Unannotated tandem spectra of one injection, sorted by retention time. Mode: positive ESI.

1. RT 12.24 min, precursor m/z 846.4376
[
(236.097, 82)
(531.330, 74)
(562.286, 94)
(564.143, 147)
(647.573, 58)
(660.510, 70)
(661.651, 999)
(731.611, 86)
(745.545, 52)
(755.427, 70)
(759.471, 68)
(786.421, 55)
(791.503, 53)
(793.461, 54)
(811.397, 297)
(827.755, 81)
(828.552, 228)
(829.534, 245)
]

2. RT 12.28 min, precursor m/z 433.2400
[
(119.044, 343)
(209.107, 56)
(253.109, 180)
(283.078, 213)
(299.214, 88)
(318.897, 59)
(320.908, 340)
(322.914, 225)
(359.244, 117)
(363.172, 96)
(377.161, 159)
(387.212, 111)
(397.251, 94)
(398.259, 95)
(405.308, 66)
(415.245, 609)
(416.208, 999)
(416.899, 56)
]

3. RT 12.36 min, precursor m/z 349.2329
[
(249.123, 642)
(249.724, 33)
(261.127, 32)
(279.127, 999)
(279.732, 51)
(319.217, 60)
(321.237, 72)
(331.215, 193)
(349.228, 37)
]

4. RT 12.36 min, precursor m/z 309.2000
[
(114.990, 69)
(193.203, 30)
(221.087, 593)
(231.230, 33)
(253.102, 999)
(263.140, 93)
(277.156, 443)
(291.167, 153)
]

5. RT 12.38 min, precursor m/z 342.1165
[
(91.057, 69)
(98.025, 349)
(116.006, 91)
(133.006, 999)
(151.018, 759)
(178.015, 169)
(193.048, 253)
(201.999, 142)
(219.045, 79)
(235.063, 237)
(248.061, 476)
(265.056, 96)
(266.064, 346)
(281.125, 64)
(285.141, 73)
(323.170, 434)
(324.149, 388)
(325.109, 80)
]

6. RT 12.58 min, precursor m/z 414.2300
[
(119.110, 33)
(133.060, 59)
(134.101, 46)
(263.088, 228)
(279.106, 213)
(280.084, 413)
(396.223, 311)
(397.183, 999)
(397.799, 35)
]

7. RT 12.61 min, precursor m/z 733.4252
[
(183.993, 999)
(184.994, 165)
(221.069, 139)
(249.086, 117)
(319.183, 766)
(715.240, 90)
(716.344, 108)
]

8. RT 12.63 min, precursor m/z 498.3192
[
(228.099, 45)
(272.046, 132)
(273.051, 87)
(313.232, 156)
(357.229, 101)
(363.159, 37)
(421.160, 292)
(422.154, 424)
(435.221, 48)
(441.190, 77)
(442.269, 107)
(452.207, 136)
(455.371, 39)
(462.227, 119)
(463.166, 103)
(468.225, 36)
(480.283, 999)
(481.280, 402)
]

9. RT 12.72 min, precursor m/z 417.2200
[
(119.028, 999)
(120.017, 750)
(121.019, 205)
(126.969, 63)
(127.965, 34)
(133.058, 50)
(278.097, 47)
(279.077, 92)
(288.244, 92)
(289.217, 48)
(295.029, 60)
(296.067, 201)
(297.086, 304)
(361.072, 82)
(371.122, 52)
(381.206, 40)
(399.191, 330)
(400.281, 109)
]

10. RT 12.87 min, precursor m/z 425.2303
[
(119.029, 999)
(133.002, 127)
(141.003, 73)
(150.999, 46)
(161.053, 113)
(171.056, 40)
(187.046, 83)
(215.032, 230)
(233.055, 60)
(275.091, 205)
(291.096, 203)
(365.142, 36)
(407.217, 53)
(408.310, 59)
(416.460, 35)
]

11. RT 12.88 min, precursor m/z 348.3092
[
(122.060, 134)
(166.056, 328)
(213.110, 71)
(224.268, 61)
(233.158, 62)
(249.133, 247)
(256.250, 999)
(268.328, 87)
(278.269, 64)
(279.233, 132)
(292.094, 229)
(300.281, 511)
(302.199, 72)
(306.237, 236)
(312.314, 62)
(313.279, 89)
(330.329, 807)
(331.298, 464)
]

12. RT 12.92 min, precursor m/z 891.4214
[
(403.081, 199)
(631.629, 209)
(706.773, 207)
(741.986, 386)
(760.677, 175)
(790.558, 202)
(800.290, 201)
(806.623, 354)
(809.500, 184)
(831.755, 276)
(845.511, 229)
(847.451, 270)
(855.367, 212)
(856.447, 519)
(859.303, 168)
(861.420, 222)
(873.484, 999)
(874.476, 906)
]

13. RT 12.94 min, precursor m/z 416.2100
[
(91.062, 32)
(119.030, 999)
(120.029, 638)
(126.999, 81)
(132.996, 60)
(133.997, 31)
(248.062, 33)
(277.095, 38)
(278.068, 68)
(280.087, 34)
(295.073, 170)
(296.083, 272)
(398.203, 53)
(399.242, 48)
]

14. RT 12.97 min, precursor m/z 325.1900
[
(135.034, 999)
(173.059, 156)
(191.074, 36)
(269.121, 928)
(279.107, 37)
(281.177, 49)
(283.163, 37)
(293.133, 47)
(297.159, 40)
(306.219, 36)
(307.173, 443)
]

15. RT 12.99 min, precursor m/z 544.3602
[
(184.030, 47)
(285.122, 42)
(403.249, 93)
(471.373, 118)
(484.298, 34)
(488.311, 32)
(496.317, 410)
(498.367, 41)
(501.386, 43)
(508.443, 47)
(509.348, 70)
(513.459, 43)
(514.318, 713)
(515.070, 35)
(526.292, 999)
(527.312, 661)
(535.301, 54)
(536.198, 64)
]

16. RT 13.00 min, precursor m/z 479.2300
[
(213.023, 72)
(227.054, 184)
(228.043, 186)
(344.149, 54)
(391.263, 48)
(405.165, 152)
(409.210, 110)
(419.202, 67)
(423.211, 208)
(433.178, 137)
(435.335, 43)
(443.233, 130)
(444.328, 44)
(449.029, 48)
(451.295, 46)
(461.152, 999)
(462.164, 573)
(462.886, 104)
]

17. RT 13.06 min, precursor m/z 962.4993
[
(209.121, 75)
(493.283, 773)
(777.424, 999)
(927.468, 37)
(944.469, 73)
(945.570, 263)
]

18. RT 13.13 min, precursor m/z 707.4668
[
(184.011, 141)
(185.036, 31)
(647.450, 998)
(689.510, 62)
(690.451, 999)
(691.080, 43)
(707.457, 40)
]

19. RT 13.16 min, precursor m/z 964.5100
[
(209.092, 75)
(493.200, 329)
(494.240, 657)
(495.304, 317)
(723.390, 38)
(738.743, 31)
(739.438, 60)
(777.477, 46)
(778.509, 395)
(779.414, 999)
(828.590, 48)
(837.437, 39)
(873.398, 37)
(920.591, 34)
(928.553, 44)
(929.609, 83)
(946.799, 183)
(947.561, 754)
]

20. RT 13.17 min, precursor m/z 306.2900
[
(122.050, 155)
(123.042, 58)
(256.245, 77)
(257.243, 999)
(258.246, 59)
(287.256, 401)
]

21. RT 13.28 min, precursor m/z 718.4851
[
(184.019, 999)
(184.898, 30)
(577.513, 437)
(658.401, 32)
(700.412, 104)
(701.437, 218)
]

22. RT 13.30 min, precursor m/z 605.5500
[
(135.059, 41)
(247.185, 110)
(265.198, 415)
(266.220, 34)
(267.241, 173)
(302.302, 44)
(304.233, 270)
(321.318, 93)
(341.260, 43)
(352.182, 36)
(494.282, 54)
(531.539, 93)
(532.344, 41)
(549.479, 48)
(575.230, 57)
(587.352, 148)
(588.336, 139)
(605.546, 999)
]

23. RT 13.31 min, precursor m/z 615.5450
[
(286.215, 136)
(296.097, 80)
(304.250, 127)
(312.216, 372)
(313.273, 89)
(330.249, 133)
(356.349, 102)
(433.334, 192)
(479.220, 999)
(480.245, 165)
(555.294, 132)
(571.537, 56)
(580.323, 83)
(585.287, 96)
(597.253, 229)
(598.284, 647)
(599.291, 90)
(606.597, 49)
]

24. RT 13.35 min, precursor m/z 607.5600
[
(265.253, 59)
(266.212, 54)
(305.321, 44)
(352.266, 420)
(353.202, 644)
(395.233, 50)
(499.106, 47)
(547.250, 90)
(551.311, 243)
(561.261, 96)
(571.407, 56)
(572.378, 220)
(577.306, 126)
(577.943, 42)
(579.321, 99)
(589.356, 478)
(590.391, 999)
(591.420, 86)
]

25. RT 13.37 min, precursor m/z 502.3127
[
(361.241, 109)
(430.857, 81)
(467.307, 35)
(472.101, 442)
(472.820, 31)
(484.301, 102)
(485.319, 277)
(493.655, 999)
(494.298, 87)
]

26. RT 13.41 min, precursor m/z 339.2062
[
(239.089, 137)
(265.183, 40)
(269.116, 66)
(277.137, 83)
(279.126, 52)
(283.124, 999)
(295.142, 202)
(303.226, 67)
(321.210, 187)
]

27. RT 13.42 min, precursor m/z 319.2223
[
(221.109, 160)
(249.129, 999)
(263.094, 102)
(273.171, 36)
(291.198, 147)
(301.166, 352)
]

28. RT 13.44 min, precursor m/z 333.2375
[
(124.006, 36)
(165.029, 47)
(194.923, 52)
(233.150, 156)
(263.159, 56)
(333.239, 999)
]

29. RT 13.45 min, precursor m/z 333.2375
[
(127.064, 106)
(151.076, 61)
(221.039, 42)
(233.122, 440)
(235.146, 66)
(251.159, 52)
(259.243, 68)
(263.141, 475)
(273.182, 62)
(277.102, 174)
(287.203, 223)
(289.187, 45)
(291.220, 89)
(297.187, 95)
(303.173, 199)
(305.191, 125)
(315.206, 999)
(316.198, 107)
]

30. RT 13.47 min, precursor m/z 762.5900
[
(184.002, 999)
(184.978, 300)
(186.067, 109)
(577.539, 982)
(621.505, 40)
(719.582, 33)
(727.231, 58)
(744.383, 86)
(745.415, 113)
]

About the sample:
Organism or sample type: Homo sapiens
Mass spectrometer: LTQ Orbitrap Velos
Study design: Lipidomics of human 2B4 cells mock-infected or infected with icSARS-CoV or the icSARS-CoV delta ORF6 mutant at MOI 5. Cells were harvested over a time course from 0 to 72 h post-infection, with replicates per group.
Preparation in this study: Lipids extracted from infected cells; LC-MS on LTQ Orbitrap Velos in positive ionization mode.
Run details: method: lipidomics, positive ionization, LTQ Orbitrap Velos; dose: MOI 5; material: cells; treatment: mock infection; time: 48 h post-infection; strain: 2B4
Title: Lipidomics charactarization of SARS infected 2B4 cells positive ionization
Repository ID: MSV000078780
